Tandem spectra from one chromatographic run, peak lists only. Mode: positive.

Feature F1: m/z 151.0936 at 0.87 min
```text
110.0580  80.0
117.0918  88.0
128.9861  76.0
132.0083  100.0
133.9210  78.0
135.0010  66.0
135.1004  100.0
149.0483  78.0
149.0726  98.0
```

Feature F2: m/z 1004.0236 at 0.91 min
```text
237.0873  32.4
376.9458  28.7
419.1269  4.6
458.8053  19.4
640.6836  16.7
666.8666  43.5
703.9529  37.0
743.8760  36.1
798.8441  19.4
892.6614  23.1
914.7057  28.7
922.0330  13.0
927.7098  51.9
943.9747  100.0
946.9930  35.2
969.0994  18.5
```

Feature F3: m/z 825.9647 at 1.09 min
```text
125.0613  16.5
192.0707  13.3
238.9632  14.9
241.9317  13.3
243.9095  14.3
247.8924  12.7
263.9057  14.0
264.8899  12.7
266.8822  19.4
329.9731  14.3
335.9034  13.0
337.8965  14.3
391.9361  17.8
421.9632  14.3
450.0031  14.9
469.9506  14.6
543.9669  15.6
579.9472  14.3
581.9236  29.8
658.0263  13.6
693.9426  34.0
825.9680  100.0
```

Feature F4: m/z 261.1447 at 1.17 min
```text
131.0738  65.0
132.0985  100.0
142.1429  27.5
155.8789  47.5
198.1097  57.5
213.0188  48.7
232.9991  6.2
233.8808  12.5
243.1341  60.0
244.1188  57.5
245.0992  47.5
250.9188  60.0
251.8559  60.0
```

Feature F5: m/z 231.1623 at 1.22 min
```text
102.0224  41.5
105.0699  42.5
117.0810  41.5
124.1616  20.2
128.9839  45.8
138.0961  26.6
140.9874  51.1
174.9858  45.8
180.0311  44.7
183.1114  75.5
186.9642  41.5
190.9608  44.7
192.9763  31.9
193.1864  36.2
195.0830  41.5
218.7878  71.3
229.0879  48.9
229.1173  100.0
229.1521  79.8
229.2114  26.6
```

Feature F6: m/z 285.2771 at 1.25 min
```text
109.0997  25.0
112.9959  24.4
117.0939  26.9
125.0946  31.4
131.0008  26.9
139.1456  23.1
149.1309  23.7
151.1498  32.1
153.1405  27.6
158.1680  37.8
163.1521  25.6
163.1724  24.4
164.9873  28.2
173.1531  21.8
191.1862  23.1
202.9942  33.3
228.8620  22.4
243.2388  28.2
244.9589  29.5
247.2416  25.6
269.1920  28.2
285.2758  100.0
```

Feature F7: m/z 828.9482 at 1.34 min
```text
210.9240  8.7
227.0713  6.8
228.9674  5.5
245.0430  8.5
457.9146  10.6
486.8774  8.1
492.9029  5.3
545.1183  9.1
561.9213  4.9
566.9327  5.5
581.9484  9.1
639.9279  7.6
693.9532  4.5
694.9371  4.7
718.8407  9.9
725.1022  8.1
766.1851  5.1
820.8674  5.3
825.8124  9.9
825.9572  100.0
826.5045  7.8
826.9774  20.1
```

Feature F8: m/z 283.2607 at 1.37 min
```text
111.1211  42.4
125.0969  49.4
126.1050  52.9
154.0655  75.3
156.1847  45.9
163.1420  48.2
166.0884  45.9
169.0845  57.7
171.9690  72.9
174.9832  41.2
184.1072  52.9
194.0116  47.1
200.9185  55.3
206.9430  36.5
208.8022  49.4
217.0869  49.4
219.1353  54.1
226.9604  48.2
229.1091  43.5
241.2141  38.8
281.0679  64.7
281.1113  100.0
```

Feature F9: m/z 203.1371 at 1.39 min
```text
112.8987  15.1
113.9669  14.0
115.0508  17.8
118.0658  40.2
118.9489  12.9
124.1128  19.3
124.8655  13.3
128.9545  15.5
131.9753  14.0
141.9579  13.6
142.0647  17.0
144.0804  14.8
146.0608  30.7
147.0700  19.3
158.0004  17.0
159.0904  26.5
169.0845  20.8
170.0588  14.8
186.1135  12.5
188.0713  100.0
189.0728  52.6
201.0730  17.4
```

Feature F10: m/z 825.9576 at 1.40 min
```text
118.0845  14.6
184.0289  17.4
212.9142  16.7
227.0774  15.3
236.9463  15.0
245.8907  15.0
258.9671  15.3
261.9185  17.4
263.9037  41.5
264.8866  17.1
329.9766  14.6
334.9695  17.8
336.8917  21.6
339.8972  26.8
447.9008  15.7
467.9209  18.1
469.9290  16.7
581.9305  19.2
624.8950  17.8
693.9739  17.8
712.1658  17.4
825.9666  100.0
```

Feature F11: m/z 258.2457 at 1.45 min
```text
86.0378  50.0
86.0507  28.6
118.0802  50.0
132.1034  75.7
139.1106  70.0
153.1210  55.7
159.1331  37.2
164.0584  70.0
186.9888  100.0
187.1711  61.4
188.0679  47.1
189.0024  75.7
198.1105  41.4
219.2002  64.3
220.2090  52.8
239.1478  77.1
244.1126  44.3
255.2879  65.7
256.1152  48.6
```

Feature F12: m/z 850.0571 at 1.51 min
```text
152.0762  31.7
217.0928  30.2
223.0947  27.8
398.8093  26.2
434.7681  25.4
473.0186  43.7
563.9802  31.0
578.9030  12.7
615.7951  29.4
665.6288  11.9
688.8967  10.3
723.7261  28.6
756.6145  29.4
756.7404  15.1
760.3084  46.8
762.9830  37.3
769.3617  36.5
780.1685  22.2
807.9942  100.0
808.9832  27.0
822.9959  34.1
850.0502  23.8
```

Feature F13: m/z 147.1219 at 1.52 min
```text
98.0951  38.0
111.1066  56.2
119.9079  27.3
120.1085  100.0
128.9861  24.8
130.0143  20.7
```

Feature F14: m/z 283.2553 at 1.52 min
```text
90.9589  54.8
107.0867  67.1
128.9635  72.6
153.1339  49.3
167.1570  60.3
167.9865  64.4
181.1624  100.0
193.9977  50.7
195.1692  53.4
201.1809  56.2
202.8894  39.7
215.1998  69.9
225.0069  52.1
227.0983  49.3
229.2145  39.7
230.1313  49.3
236.0802  82.2
242.9852  57.5
243.2396  89.1
247.2504  50.7
262.9468  47.9
266.1544  45.2
```

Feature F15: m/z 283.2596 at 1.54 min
```text
118.0845  51.8
120.9891  87.5
130.8734  78.6
137.0970  50.0
137.1250  84.0
149.1334  94.6
168.1516  53.6
170.2068  73.2
182.1629  57.2
202.9858  73.2
207.2123  75.0
219.9639  100.0
222.1534  91.1
223.0969  66.1
225.1085  67.9
230.2733  80.4
245.1460  55.4
247.2474  82.1
257.0078  62.5
260.9468  89.3
268.1973  87.5
281.1514  60.7
```

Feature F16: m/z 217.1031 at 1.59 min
```text
105.9325  41.8
139.0757  31.9
143.1151  35.4
146.9977  33.3
158.0056  14.2
158.9977  31.2
167.1828  29.8
173.0748  37.6
176.9314  32.6
183.1393  31.2
191.0242  26.2
193.0003  24.1
197.1482  24.1
201.1613  23.4
215.0890  41.8
217.1018  100.0
```

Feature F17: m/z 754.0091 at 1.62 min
```text
239.0955  85.3
242.8612  5.9
294.8482  53.9
295.0977  36.3
418.8296  34.3
452.8317  45.1
466.8970  28.4
479.8992  25.5
481.7974  36.3
527.7475  35.3
561.9263  31.4
579.9473  22.5
588.8954  53.9
626.3586  48.0
632.1893  17.7
632.7748  17.7
640.5678  34.3
663.8023  23.5
673.5848  29.4
711.9553  66.7
713.9617  100.0
716.8896  16.7
```

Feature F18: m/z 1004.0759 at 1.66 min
```text
174.0237  27.4
223.1244  12.0
466.1362  16.3
510.9365  13.9
534.7515  14.4
747.1363  16.3
769.0527  12.5
808.4685  15.4
833.1433  26.9
836.9675  20.7
873.2075  15.9
875.0020  16.3
892.4178  18.3
941.4590  21.2
943.9861  100.0
944.1904  10.6
944.5574  10.6
944.9811  49.0
946.8278  12.5
950.1925  13.9
955.8752  18.8
976.2431  13.5
```

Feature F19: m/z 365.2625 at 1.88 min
```text
98.0951  15.2
117.0982  17.8
160.1339  19.6
162.1141  10.4
169.8590  13.0
171.0567  17.0
175.1279  13.9
181.0847  17.4
212.0845  17.4
232.1583  20.9
245.0336  12.6
278.8469  17.4
305.0181  21.3
308.2274  10.0
310.9516  16.5
327.2096  9.6
349.2611  18.3
356.3781  6.1
363.1079  5.7
363.1685  19.6
365.2668  100.0
```

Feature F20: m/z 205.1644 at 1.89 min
```text
113.0213  73.8
120.1084  100.0
131.0510  56.9
149.0240  63.0
161.0946  58.4
163.0707  44.6
164.9848  64.6
169.0841  60.0
176.1406  69.2
185.9560  47.7
188.1087  40.0
188.9339  46.1
189.9281  53.8
194.8690  35.4
203.0566  72.3
203.1558  55.4
205.1660  30.8
```

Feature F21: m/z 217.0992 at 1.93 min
```text
115.9790  29.0
140.0179  32.8
143.0720  38.2
144.0833  100.0
145.0845  35.1
154.9906  29.0
155.1071  9.9
157.0837  29.0
170.0613  29.0
171.0099  48.1
174.9936  29.8
182.9748  22.9
183.1067  47.3
193.0039  32.1
202.8042  32.8
215.0858  22.9
```

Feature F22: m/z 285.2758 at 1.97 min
```text
117.9309  15.8
122.0112  19.7
123.1193  25.2
141.1623  23.5
163.1114  20.5
168.1360  13.2
181.1570  17.5
192.0816  13.2
215.1997  14.5
220.0139  19.7
223.0995  50.4
225.1040  17.9
228.0529  12.4
242.0987  12.8
253.1428  20.1
265.2525  15.0
267.1194  15.8
267.1552  21.4
283.0061  16.2
283.1576  21.4
283.2640  20.9
285.2771  100.0
```

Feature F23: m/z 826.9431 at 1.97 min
```text
121.0634  51.7
192.0513  57.3
245.8904  50.6
245.9347  61.8
263.9081  69.7
264.8961  50.6
289.8802  51.7
315.9050  58.4
324.1248  58.4
337.9035  56.2
339.8970  47.2
341.9289  47.2
354.1351  48.3
358.8939  100.0
469.9307  80.9
471.9499  51.7
528.0855  53.9
540.4587  50.6
565.9617  50.6
579.9333  51.7
583.9366  52.8
731.3046  49.5
```

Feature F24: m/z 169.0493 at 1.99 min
```text
107.0846  30.8
110.9869  35.8
111.0078  35.0
124.0175  40.8
125.9865  40.0
128.0724  31.7
130.0074  27.5
133.0841  30.0
140.1192  35.0
141.0563  39.2
143.0054  22.5
149.0483  36.7
149.9652  72.5
150.0168  28.3
151.0722  34.2
151.0905  30.0
152.1105  38.3
155.8441  8.3
167.0675  30.8
169.0495  100.0
```

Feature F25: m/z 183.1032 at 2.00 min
```text
84.0685  26.2
93.0548  30.9
97.0650  22.8
110.0371  22.8
113.9647  24.2
121.1028  26.9
123.0200  26.2
123.0796  29.5
126.0647  29.5
128.0679  23.5
137.0923  26.2
139.0401  32.2
140.9662  26.9
141.9596  100.0
155.1096  26.9
159.9693  61.8
163.0047  27.5
165.0975  28.2
166.1012  32.2
167.0721  36.2
181.0526  29.5
183.1021  99.3
```

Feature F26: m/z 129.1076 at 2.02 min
```text
99.0830  100.0
113.9647  23.8
```

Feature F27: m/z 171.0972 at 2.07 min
```text
91.0557  21.8
111.0456  20.2
112.9980  21.8
113.0255  18.1
125.0212  26.1
127.0811  18.6
146.0076  21.8
152.0761  25.5
152.9633  17.0
154.1494  14.4
161.0923  32.4
169.0477  45.2
169.0909  22.3
169.1180  18.6
171.1011  100.0
```

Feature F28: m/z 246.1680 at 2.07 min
```text
99.0474  61.9
125.0612  60.3
132.1673  55.5
139.0823  55.5
141.0678  90.4
141.0938  74.6
144.9898  76.2
153.0913  58.7
159.9726  53.9
175.0673  74.6
181.0847  79.3
189.0214  84.1
201.0538  77.8
204.1271  82.5
206.1164  80.9
210.0145  66.6
212.1280  66.6
228.0529  100.0
229.0969  66.6
229.1164  57.1
229.2204  69.8
246.1706  66.6
```

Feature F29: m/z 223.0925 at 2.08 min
```text
89.0052  8.4
95.0523  12.2
103.9023  8.4
118.0434  8.6
138.0680  9.9
151.0252  6.6
157.8129  16.0
158.9725  6.1
174.9016  12.4
178.9647  3.5
181.0847  9.4
184.9777  12.2
205.0123  8.6
207.0862  11.4
207.1062  9.1
208.0036  8.1
221.0839  13.7
221.1223  13.4
221.1608  7.6
223.0942  100.0
```

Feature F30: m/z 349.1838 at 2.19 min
```text
102.0565  13.1
110.0371  11.3
125.0595  21.6
127.0475  13.6
132.0781  10.8
140.0432  11.3
153.0572  11.3
154.0654  21.9
156.8419  12.6
161.0593  16.6
185.0816  100.0
193.1643  10.8
197.0167  11.6
212.0091  11.1
217.9408  14.8
237.0841  13.6
251.1111  10.8
252.1401  12.3
288.2190  13.3
289.0966  12.3
306.1731  11.1
349.1812  26.9
```

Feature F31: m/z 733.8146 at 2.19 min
```text
159.0929  71.2
291.1250  75.8
303.1269  68.2
315.1062  63.6
339.1160  59.1
340.0841  69.7
342.8863  77.3
349.1385  62.1
354.9633  63.6
383.0710  71.2
385.0912  62.1
387.1637  60.6
496.7808  63.6
501.1471  80.3
542.1302  68.2
549.6578  71.2
553.7993  92.4
631.0585  68.2
675.4709  83.3
730.6697  100.0
730.9818  74.2
731.2239  68.2
```

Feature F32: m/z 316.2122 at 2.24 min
```text
120.0824  20.5
133.0520  23.6
159.1093  25.1
163.0429  25.1
182.0716  31.3
184.1640  25.6
184.9940  24.1
185.0782  23.6
194.0782  23.1
197.0788  27.7
204.0505  30.8
209.0786  37.4
223.0590  24.6
227.0924  31.3
228.0861  24.1
251.0901  21.5
256.1216  25.1
263.0960  21.0
270.9877  26.1
271.0860  24.1
281.1024  53.9
316.2113  100.0
```

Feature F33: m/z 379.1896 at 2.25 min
```text
104.9822  12.7
120.0846  12.7
142.0244  14.3
143.0151  16.0
171.0074  15.7
182.1254  15.3
188.8876  17.7
199.1280  16.3
200.1352  17.7
232.0675  12.7
235.1059  14.7
263.1503  18.3
264.1293  17.0
291.0336  18.7
293.1116  15.0
318.2268  14.0
321.2010  15.0
330.9933  14.7
337.1914  16.0
343.1925  14.7
355.1773  12.3
379.1935  100.0
```

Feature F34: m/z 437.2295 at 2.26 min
```text
129.1015  41.5
135.9693  45.8
156.0753  34.7
185.0780  44.9
209.0871  35.6
233.0751  39.0
251.1239  42.4
255.1226  37.3
262.1183  34.7
303.0890  46.6
303.1341  34.7
304.0807  44.1
343.0340  36.5
357.3446  34.7
362.1608  40.7
374.0653  36.5
400.6873  50.0
421.1625  37.3
434.1833  48.3
435.1998  43.2
435.3867  65.2
437.2359  100.0
```

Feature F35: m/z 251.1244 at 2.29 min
```text
94.0441  12.0
125.8503  9.7
139.1058  10.4
143.1102  12.2
159.0779  13.9
172.9830  13.9
175.0490  12.0
187.0797  12.2
204.0560  10.9
211.1090  12.0
212.9665  10.6
219.0616  11.8
227.9628  13.2
229.0789  10.4
230.0679  11.3
231.0257  9.9
232.0735  10.4
237.0535  11.5
243.0441  10.6
248.2371  12.7
249.1060  15.5
251.1250  100.0
```

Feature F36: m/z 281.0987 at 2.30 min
```text
97.1003  52.5
110.9806  67.5
131.0510  63.7
132.0576  67.5
177.1060  56.2
185.0806  58.8
197.0782  53.7
219.0764  48.8
221.0690  52.5
222.0881  60.0
225.0785  55.0
234.1395  60.0
235.0997  51.2
237.1577  48.8
247.2473  51.2
253.1366  58.8
259.0663  100.0
259.0887  67.5
263.2405  50.0
265.1392  58.8
266.2583  55.0
279.1176  62.5
```

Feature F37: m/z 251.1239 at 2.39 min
```text
105.1251  46.2
107.9369  51.7
117.0316  57.1
127.0745  57.1
140.8718  56.1
141.0703  47.3
143.0770  60.4
145.0595  53.9
155.0726  48.4
158.9676  49.5
169.0587  45.1
188.0516  65.9
189.1202  48.4
193.0856  51.7
206.0652  57.1
211.9775  54.9
213.1061  53.9
214.0047  59.4
222.0734  49.5
246.1692  50.6
249.0689  47.3
249.1103  100.0
```

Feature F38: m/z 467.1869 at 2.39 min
```text
102.0526  22.3
130.0484  25.9
175.1307  23.3
181.0501  39.9
184.1074  24.4
220.0172  21.2
221.1196  24.9
240.8775  22.8
243.1654  30.6
247.1411  23.8
281.1349  43.0
283.1505  23.3
320.1071  24.4
339.1054  43.5
354.0869  23.3
375.1362  23.3
405.1774  21.8
422.9615  23.8
423.2153  31.1
449.1932  21.8
465.4664  30.1
467.1911  100.0
```

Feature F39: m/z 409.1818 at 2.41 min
```text
155.0429  8.5
173.1245  9.1
181.1920  8.0
183.0666  6.6
193.0871  8.1
225.0459  7.3
242.1393  7.6
253.1463  8.3
278.1768  7.0
279.1031  8.3
288.1957  7.3
299.1869  8.6
310.1664  7.3
314.0583  7.1
326.6811  7.8
339.2300  11.5
341.2452  7.5
354.9299  7.6
395.7236  7.3
397.7293  7.6
407.2021  10.5
409.1827  100.0
```

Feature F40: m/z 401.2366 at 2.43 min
```text
77.0158  52.6
110.0706  64.1
155.0775  53.9
165.9783  56.4
202.0910  53.9
217.0870  56.4
241.2977  69.2
263.0535  57.7
265.1006  80.8
294.9749  69.2
314.2029  57.7
355.1662  66.7
359.1225  59.0
364.1557  59.0
372.2164  82.0
393.9719  83.3
398.1660  57.7
398.1977  68.0
398.6823  78.2
399.1633  60.3
399.1991  100.0
399.7082  64.1
```

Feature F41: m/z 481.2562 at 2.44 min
```text
114.0753  20.0
162.0686  25.2
181.1143  17.8
211.1641  23.5
251.1302  47.8
261.1526  21.7
299.1213  20.9
301.1043  17.8
307.1526  20.9
311.1835  17.4
325.1613  20.9
328.1754  19.1
338.1860  23.0
371.0883  19.6
408.0866  22.6
434.1418  19.1
442.2482  20.4
442.2859  19.1
449.5044  19.6
457.7702  19.1
471.8767  20.0
481.2611  100.0
```

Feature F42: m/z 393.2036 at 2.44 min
```text
110.0727  19.3
116.9068  16.3
121.0985  16.7
151.0937  13.3
161.1099  25.4
177.0531  15.9
179.0633  17.0
197.0755  15.9
210.0868  19.7
222.0407  17.8
232.1069  20.5
250.1598  15.5
265.1231  13.3
279.1596  17.0
288.1179  14.4
330.1466  18.6
342.2052  13.6
346.1000  20.1
353.9070  20.1
362.0737  13.6
391.1644  20.1
393.2072  100.0
```

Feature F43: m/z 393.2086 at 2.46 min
```text
125.0541  10.8
131.0829  8.5
136.0806  8.9
148.0466  8.0
187.2310  8.2
188.1061  9.6
204.9781  9.5
208.1471  8.5
213.1564  9.5
223.1065  9.1
229.1331  10.2
248.1212  8.5
261.1332  9.8
286.0172  8.3
315.1487  8.7
329.1421  9.6
346.0925  8.3
355.7174  10.9
360.9536  8.9
383.3711  12.4
391.3059  8.2
393.2108  100.0
```

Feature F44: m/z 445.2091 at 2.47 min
```text
111.0435  11.6
127.0386  10.1
147.0773  10.1
167.1081  11.4
168.0716  14.2
173.1034  10.1
175.0720  10.5
229.1279  10.5
246.0816  11.6
247.1324  10.5
248.1368  24.3
248.1650  15.3
265.1422  100.0
266.1467  16.8
272.0993  10.1
283.1677  10.9
296.0865  10.1
313.3144  10.3
383.0089  11.6
416.2031  13.8
443.1902  10.7
443.2614  10.3
```

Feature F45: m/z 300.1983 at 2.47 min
```text
188.8273  24.3
193.1378  75.1
203.1049  22.5
216.1203  22.5
219.1530  28.9
227.1463  25.4
239.2346  23.7
240.2230  27.7
241.9874  23.1
245.1194  23.1
245.1522  30.6
252.0612  30.1
256.9120  27.2
257.1417  35.8
257.2467  58.4
267.1261  27.7
278.1098  26.6
281.0813  29.5
281.2448  26.0
282.1365  31.8
286.2192  26.6
300.1952  100.0
```

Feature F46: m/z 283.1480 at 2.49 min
```text
103.0824  17.0
105.0862  12.7
108.0898  18.0
111.0813  14.7
130.0755  19.0
133.0894  20.3
158.0705  14.7
196.0682  17.3
198.1076  14.0
203.0708  15.7
207.1148  13.7
210.0867  13.0
211.0975  15.7
234.0299  16.3
244.9901  17.3
263.1211  14.3
263.1792  13.0
264.9934  14.7
265.1359  18.0
266.2486  13.3
281.1365  34.7
283.1502  100.0
```

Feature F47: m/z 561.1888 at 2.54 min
```text
82.0482  28.8
113.0701  24.2
124.0442  27.4
145.0235  39.9
149.0970  24.2
203.0256  24.8
271.0959  26.1
281.1381  28.1
283.1604  28.8
337.2024  25.5
346.0741  26.1
356.0066  26.1
385.1618  22.2
481.0334  23.5
496.0806  34.6
500.9949  24.2
547.3215  23.5
553.3081  30.1
555.2665  35.9
557.6277  34.6
559.6503  35.9
561.1942  100.0
```

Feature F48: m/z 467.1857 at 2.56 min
```text
142.0837  12.0
146.9736  10.5
153.0668  10.8
162.0434  11.8
167.0722  10.8
177.0214  11.4
185.0834  8.4
211.0976  11.8
225.0518  9.0
263.1310  9.2
267.1978  11.2
279.8783  10.3
293.2309  9.0
317.0595  9.2
319.2425  14.0
325.0788  9.9
328.0781  8.6
382.6703  13.1
396.1596  11.6
432.1663  10.8
446.2078  9.9
467.1880  100.0
```

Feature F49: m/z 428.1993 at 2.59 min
```text
114.0626  47.8
115.1128  48.9
124.9986  47.8
129.1015  96.7
173.2240  54.4
221.9993  47.8
230.0499  45.6
250.0717  61.1
251.1270  90.0
265.0940  63.3
266.1546  53.3
268.1745  63.3
277.0457  53.3
287.1931  55.6
295.0739  47.8
329.0953  57.8
352.1833  46.7
368.1654  46.7
410.1838  51.1
425.7777  52.2
426.4597  70.0
428.1956  100.0
```

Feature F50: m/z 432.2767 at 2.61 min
```text
113.0764  11.7
153.0545  11.4
165.1408  13.0
177.1168  13.0
181.0553  13.9
183.0611  13.9
184.0748  13.3
204.2153  12.2
223.0797  13.0
243.1342  15.8
249.1095  13.0
298.2030  12.8
341.1310  11.7
344.3140  11.7
371.2279  12.8
403.1407  13.3
415.2540  100.0
416.1459  12.8
416.2574  29.1
417.2592  12.8
430.2430  14.1
432.2766  41.6
```

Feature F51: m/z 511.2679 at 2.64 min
```text
110.0351  18.4
116.0712  20.9
121.1007  18.8
123.0421  18.4
148.9439  23.5
167.0721  20.1
191.1066  18.8
197.0559  20.1
200.1014  22.2
200.8650  19.7
264.1034  19.2
267.1613  47.0
273.9440  18.4
283.1470  20.5
299.0938  18.8
299.1936  20.5
307.3339  23.9
317.1409  31.6
357.2129  20.9
481.2559  19.2
487.5893  23.1
511.2707  100.0
```

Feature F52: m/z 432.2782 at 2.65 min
```text
125.0658  21.4
133.0911  27.7
163.0735  23.8
165.0233  20.4
177.1141  22.8
179.0394  22.8
179.1140  21.4
204.1245  22.3
213.1380  22.8
242.0774  21.9
251.1302  21.9
268.0801  21.4
283.1706  26.2
309.1754  20.4
313.1948  20.4
338.6731  23.8
415.2541  95.2
416.2614  29.6
421.1381  20.4
423.3340  25.7
430.2397  100.0
432.2790  79.6
```

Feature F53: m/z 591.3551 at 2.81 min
```text
132.0987  23.6
148.0345  25.5
158.0604  21.8
222.1325  22.3
238.0779  25.5
274.0031  24.5
307.1588  22.3
307.6897  28.6
478.1263  23.2
492.2492  27.7
494.6718  37.7
505.1679  25.9
533.0636  27.7
542.2507  30.9
582.2928  22.7
588.0068  28.2
588.4750  26.4
588.5377  30.4
589.3346  25.0
589.8081  22.7
589.8429  27.7
591.3605  100.0
```

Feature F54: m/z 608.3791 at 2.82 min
```text
79.0336  16.9
130.0437  17.5
133.0886  18.2
163.0707  15.3
179.9724  18.2
267.1617  17.2
317.0840  15.6
335.2316  15.6
350.1915  16.6
358.1497  22.1
367.1844  16.6
372.9881  20.1
389.1083  15.9
397.2487  19.8
500.1796  17.9
512.5974  15.9
539.2658  17.5
579.1899  15.6
591.3608  100.0
592.3697  31.5
605.2200  20.1
608.3843  80.2
```

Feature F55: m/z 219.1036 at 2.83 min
```text
96.8690  23.6
99.0375  23.1
107.0743  18.8
120.0801  18.3
137.0317  29.3
142.0741  16.8
144.0592  27.9
145.0695  24.5
154.0975  21.2
158.0129  31.7
159.0753  24.0
160.0557  29.3
164.0582  30.8
169.0663  15.4
174.0971  22.1
186.0727  20.2
187.0784  16.8
190.0900  15.4
197.0753  21.6
209.0927  29.8
217.1039  100.0
219.1015  40.9
```

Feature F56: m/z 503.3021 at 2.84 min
```text
133.0832  41.7
151.1254  40.9
155.0699  39.4
181.0495  53.6
192.1753  40.9
221.1417  62.2
223.0320  41.7
225.1053  41.7
265.1653  52.7
307.0267  39.4
343.0916  40.9
363.6506  46.5
425.1779  40.2
433.7310  44.1
439.2773  44.1
454.0263  47.2
459.2720  39.4
479.7418  44.1
484.3119  39.4
485.4819  39.4
501.7697  48.8
503.3028  100.0
```

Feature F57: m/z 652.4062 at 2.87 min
```text
175.0727  32.3
181.0469  25.5
209.0784  24.0
210.1588  24.0
266.0765  23.4
305.1259  24.0
325.6529  32.8
351.1830  23.4
362.1871  28.6
370.2261  29.7
371.2185  26.0
395.1693  25.5
409.1806  24.0
577.5964  29.7
597.2112  26.6
625.5866  37.0
634.3474  25.0
635.3740  37.5
643.9819  25.5
650.5891  30.7
650.8632  35.9
652.4090  100.0
```

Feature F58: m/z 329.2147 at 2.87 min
```text
151.0472  24.4
154.0803  26.8
167.0695  41.1
177.1325  26.8
182.0554  24.9
183.1230  24.4
194.0809  25.8
195.0871  27.8
195.8620  27.3
210.0636  31.6
227.1013  30.6
241.0936  25.8
244.1965  26.8
253.0903  25.4
256.0642  27.3
265.1230  25.8
268.1548  29.7
275.0693  34.4
277.0885  26.8
287.1334  61.2
311.1219  34.4
329.2174  100.0
```

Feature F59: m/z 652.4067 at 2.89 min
```text
121.0898  12.7
130.9668  15.7
133.0888  14.2
151.0375  12.7
163.0429  12.7
201.0794  11.5
269.0976  13.7
269.1270  12.5
276.7972  11.5
313.1806  13.7
325.1039  11.7
348.1763  12.7
353.2008  12.2
353.2335  12.5
356.1155  11.7
389.1086  12.7
551.7644  11.7
617.8364  11.7
635.3846  41.3
635.4910  12.0
636.3727  26.5
652.4150  100.0
```

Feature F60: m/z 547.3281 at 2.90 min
```text
127.9869  18.8
131.0693  15.8
133.0835  24.6
133.1071  18.8
139.9498  17.0
177.1149  13.7
221.1404  24.3
222.1357  19.8
265.1465  14.6
283.1759  17.9
308.6681  15.2
323.1477  17.3
328.2150  15.2
347.0262  15.2
398.1142  15.5
440.2459  14.3
444.4942  14.3
483.1963  15.5
526.4977  14.9
527.5053  19.5
545.2048  49.9
547.3333  100.0
```

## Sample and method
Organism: Homo sapiens
Mass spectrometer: maXis
Sample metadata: method: electrospray ionization (positive), C18 reverse phase, maXis Impact; extract: ethanol-water (1:1); clinical group: healthy; material: skin swab
Dataset: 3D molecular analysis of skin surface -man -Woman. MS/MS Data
